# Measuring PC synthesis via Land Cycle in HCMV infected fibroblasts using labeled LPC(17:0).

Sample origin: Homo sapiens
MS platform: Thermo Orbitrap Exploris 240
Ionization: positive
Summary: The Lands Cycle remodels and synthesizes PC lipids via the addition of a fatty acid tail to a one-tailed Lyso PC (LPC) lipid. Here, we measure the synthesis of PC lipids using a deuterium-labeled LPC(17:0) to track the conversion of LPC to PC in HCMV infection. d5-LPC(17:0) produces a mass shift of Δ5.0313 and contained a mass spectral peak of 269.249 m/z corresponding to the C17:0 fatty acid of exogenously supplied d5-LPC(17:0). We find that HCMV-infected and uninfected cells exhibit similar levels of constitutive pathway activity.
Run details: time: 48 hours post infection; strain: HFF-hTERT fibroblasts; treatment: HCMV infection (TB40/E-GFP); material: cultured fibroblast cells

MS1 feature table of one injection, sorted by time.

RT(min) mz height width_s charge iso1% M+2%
12.44 1060.9256 7.5e4 7 - - -
12.44 1003.8503 6.2e4 14 - - -
12.46 1338.2056 2.8e5 7 1 100 64
12.46 1333.2499 1.8e5 7 1 97 56
12.46 1364.2211 1.7e5 3 1 112 65
12.46 1360.2696 1.5e5 3 1 50 -
12.46 882.7890 1.4e5 8 1 62 -
12.46 966.8834 9.4e4 3 - - -
12.46 1359.2657 9.4e4 3 - - -
12.46 677.6223 9.3e4 7 - - -
12.46 1328.2127 7.4e4 4 - - -
12.46 880.7433 6.9e4 58 - - -
12.46 727.7148 6.4e4 9 - - -
12.46 565.4343 6.0e4 4 - - -
12.47 940.8319 2.0e5 10 1 68 -
12.47 1052.8632 1.3e5 16 - - -
12.47 742.7340 7.2e4 3 - - -
12.48 968.7689 1.6e5 19 1 70 -
12.48 521.3665 8.5e4 16 - - -
12.48 907.2578 8.0e4 7 1 74 -
12.48 537.5352 7.9e4 48 - - -
12.50 895.7715 2.0e5 8 - - -
12.50 1796.4861 1.2e5 5 1 105 86
12.50 732.6646 7.3e4 7 - - -
12.51 974.9097 5.3e5 8 1 62 22
12.51 675.6046 5.1e5 5 1 51 18
12.51 908.8041 9.9e4 8 1 58 -
12.51 973.7240 7.0e4 16 - - -
12.52 775.6354 6.2e5 5 1 52 19
12.52 670.6495 1.9e5 4 1 51 -
12.52 840.7586 1.6e5 4 - - -
12.52 791.6094 1.5e5 4 1 54 -
12.52 371.3671 9.8e4 7 - - -
12.52 797.6911 8.1e4 4 1 67 -
12.54 873.7295 3.1e5 4 1 62 -
12.54 812.7270 1.2e5 4 - - -
12.55 894.8470 6.9e5 4 1 63 15
12.55 978.8471 2.7e5 16 1 60 -
12.55 908.8625 2.7e5 5 1 71 -
12.55 998.9096 2.1e5 14 1 93 -
12.55 703.5777 1.6e5 5 1 66 -
12.55 579.5344 1.5e5 10 1 60 -
12.55 1318.1189 1.2e5 16 - - -
12.55 1062.9409 1.1e5 7 1 73 -
12.55 1053.8665 1.0e5 12 - - -
12.55 877.7242 9.9e4 24 1 61 -
12.55 551.5032 8.9e4 4 - - -
12.55 725.6992 8.8e4 6 - - -
12.55 1353.2253 8.1e4 6 - - -
12.55 225.1961 7.3e4 21 - - -
12.55 1401.2084 7.2e4 12 - - -
12.57 933.7866 3.3e5 16 1 68 23
12.57 917.8348 1.9e5 14 - - -
12.57 1391.2410 1.2e5 3 1 64 -
12.57 648.4617 7.0e4 143 - - -
12.57 660.3528 6.9e4 19 - - -
12.57 1560.3875 6.8e4 3 - - -
12.57 713.6477 6.3e4 16 - - -
12.58 790.7426 6.8e5 6 1 63 18
12.58 747.6750 2.2e5 5 - - -
12.58 802.7427 1.8e5 6 1 61 -
12.58 949.7613 8.1e4 16 - - -
12.58 921.7867 7.1e4 11 - - -
12.59 741.5940 6.7e5 5 1 60 -
12.59 762.7113 5.8e5 6 1 53 17
12.59 1428.2527 1.7e5 4 1 116 -
12.59 1424.3006 1.6e5 3 - - -
12.59 777.7305 1.2e5 5 - - -
12.59 703.6383 1.1e5 3 1 65 -
12.59 793.6071 8.0e4 5 - - -
12.59 734.6804 7.8e4 3 - - -
12.61 916.8313 3.1e5 13 - - -
12.61 1587.4077 7.4e4 3 - - -
12.61 910.8208 7.2e4 4 - - -
12.61 288.9219 6.7e4 58 - - -
12.62 966.8476 1.0e5 12 1 86 -
12.62 258.2701 7.7e4 104 - - -
12.63 899.7450 5.4e5 5 1 56 15
12.63 935.8816 3.0e5 10 - - -
12.63 1319.1286 1.2e5 16 - - -
12.63 577.5187 1.2e5 4 - - -
12.63 605.5501 1.0e5 10 - - -
12.63 853.7245 7.2e4 17 - - -
12.65 1317.1153 1.3e5 25 - - -
12.65 951.7582 9.3e4 5 - - -
12.65 1025.9285 6.7e4 10 - - -
12.66 708.6647 3.5e5 5 1 45 -
12.66 1038.9411 2.9e5 12 1 77 26
12.66 792.7588 2.3e5 4 1 78 -
12.66 713.6202 1.9e5 5 - - -
12.66 714.6236 1.4e5 4 - - -
12.66 959.8025 1.4e5 11 1 94 -
12.66 778.7429 6.9e4 3 - - -
12.68 773.6908 7.4e4 3 - - -
12.69 954.8472 7.5e5 11 1 58 17
12.69 830.7739 6.9e5 7 1 63 21
12.69 751.6354 5.6e5 7 1 58 17
12.69 946.8785 4.6e5 9 1 65 -
12.69 925.7605 2.5e5 7 1 70 -
12.69 816.7585 1.4e5 5 1 52 -
12.69 1871.5027 1.1e5 4 - - -
12.69 944.2672 1.1e5 3 2 103 -
12.69 788.7272 1.0e5 6 1 71 -
12.70 697.6596 1.7e5 4 - - -
12.70 1405.2560 1.3e5 4 - - -
12.70 767.6093 9.8e4 7 - - -
12.70 1399.2974 8.3e4 4 - - -
12.70 978.7770 6.3e4 4 - - -
12.72 740.7273 7.3e5 5 1 56 15
12.72 712.6960 7.0e5 5 1 44 -
12.72 691.5783 5.4e5 5 1 49 -
12.72 1407.3592 4.7e5 5 1 104 43
12.72 1980.8355 4.5e5 3 1 143 106
12.72 1306.2393 4.5e5 4 1 121 61
12.72 908.8781 2.1e5 5 1 69 -
12.72 726.7115 2.0e5 5 1 53 -
12.72 1344.1948 2.0e5 4 1 127 46
12.72 743.5916 1.6e5 4 - - -
12.72 1065.8813 1.4e5 5 1 74 -
12.72 1562.4040 1.4e5 3 1 99 87
12.72 243.2106 1.2e5 3 - - -
12.72 936.9103 9.7e4 4 1 91 -
12.72 684.6643 9.5e4 4 - - -
12.72 1040.8417 9.5e4 4 - - -
12.72 257.2263 6.8e4 6 - - -
12.72 762.2161 6.0e4 5 - - -
12.73 1975.8802 2.0e5 3 1 132 -
12.73 1366.3164 1.1e5 3 - - -
12.73 1320.1337 7.2e4 19 - - -
12.73 603.5342 6.8e4 11 - - -
12.74 866.8155 4.6e5 6 1 60 20
12.74 950.9103 1.6e5 5 1 84 -
12.74 396.3319 1.0e5 44 - - -
12.76 1349.2812 6.1e5 4 1 103 58
12.76 1434.3778 6.9e4 3 - - -
12.77 723.6753 2.7e5 4 1 51 -
12.77 752.7270 2.6e5 8 1 53 -
12.77 778.7430 2.3e5 5 1 60 -
12.77 1004.8627 9.2e4 15 1 82 -
12.77 752.6905 6.4e4 3 - - -
12.78 766.7426 7.3e5 5 1 55 15
12.78 717.5938 6.8e5 5 1 48 13
12.78 738.7116 6.6e5 5 1 54 15
12.78 1000.9255 2.1e5 12 1 70 -
12.78 769.6071 1.7e5 5 - - -
12.78 786.5985 1.3e5 7 1 56 -
12.78 947.8022 1.2e5 3 - - -
12.78 1091.8967 1.1e5 5 - - -
12.78 710.6804 9.7e4 3 - - -
12.78 371.3155 6.0e4 96 - - -
12.80 980.8629 3.6e5 14 1 80 -
12.80 942.8471 3.2e5 7 1 78 -
12.80 836.8052 1.9e5 5 1 66 -
12.80 1026.9411 1.2e5 7 1 75 -
12.80 673.5891 1.0e5 4 - - -
12.80 934.8946 9.9e4 3 1 80 -
12.80 841.7605 8.4e4 5 - - -
12.80 966.8260 8.1e4 5 - - -
12.81 892.8313 7.4e5 7 1 49 17
12.81 1014.9412 6.9e5 12 1 86 28
12.81 734.6804 4.8e5 5 1 56 -
12.81 935.8024 3.7e5 11 1 62 23
12.81 818.7740 3.5e5 5 1 54 -
12.81 739.6358 2.5e5 5 1 61 -
12.81 920.8989 1.6e5 6 1 55 -
12.81 884.8051 9.6e4 5 - - -
12.81 910.8206 8.4e4 7 - - -
12.81 1429.2405 7.9e4 23 - - -
12.81 860.8051 7.6e4 6 - - -
12.81 951.7767 7.4e4 9 1 69 -
12.83 976.9257 3.3e5 7 1 86 28
12.83 897.7879 1.1e5 5 - - -
12.83 968.8986 6.4e4 3 - - -
12.84 856.7893 7.5e5 5 1 65 21
12.84 777.6511 5.3e5 5 1 62 26
12.84 793.6249 1.4e5 4 1 73 -
12.84 842.7746 1.2e5 4 1 85 -
12.84 814.7427 9.7e4 4 - - -
12.84 1064.9567 8.6e4 12 1 102 -
12.84 815.7461 8.4e4 3 - - -
12.85 425.1742 1.0e5 225 - - -
12.85 1042.8572 1.0e5 4 1 68 -
12.85 768.7587 8.8e4 7 - - -
12.85 1351.1055 6.2e4 15 - - -
12.85 383.3671 6.0e4 6 - - -
12.87 689.6202 2.2e5 5 1 41 -
12.88 862.8211 1.5e5 7 1 69 -
12.88 980.7780 9.1e4 3 2 167 -
12.88 867.7763 8.0e4 5 1 57 -
12.89 918.8469 3.9e5 8 1 56 -
12.89 792.7585 2.8e5 5 1 59 -
12.89 764.7273 2.2e5 5 1 58 -
12.89 1345.1467 2.2e5 21 1 73 -
12.89 1002.9415 2.2e5 6 1 70 27
12.89 946.9149 1.3e5 7 1 74 -
12.89 749.6903 9.5e4 5 - - -
12.89 769.7620 8.1e4 6 - - -
12.89 969.8665 8.0e4 10 - - -
12.89 992.8423 8.0e4 5 1 59 -
12.89 1007.8817 7.7e4 16 - - -
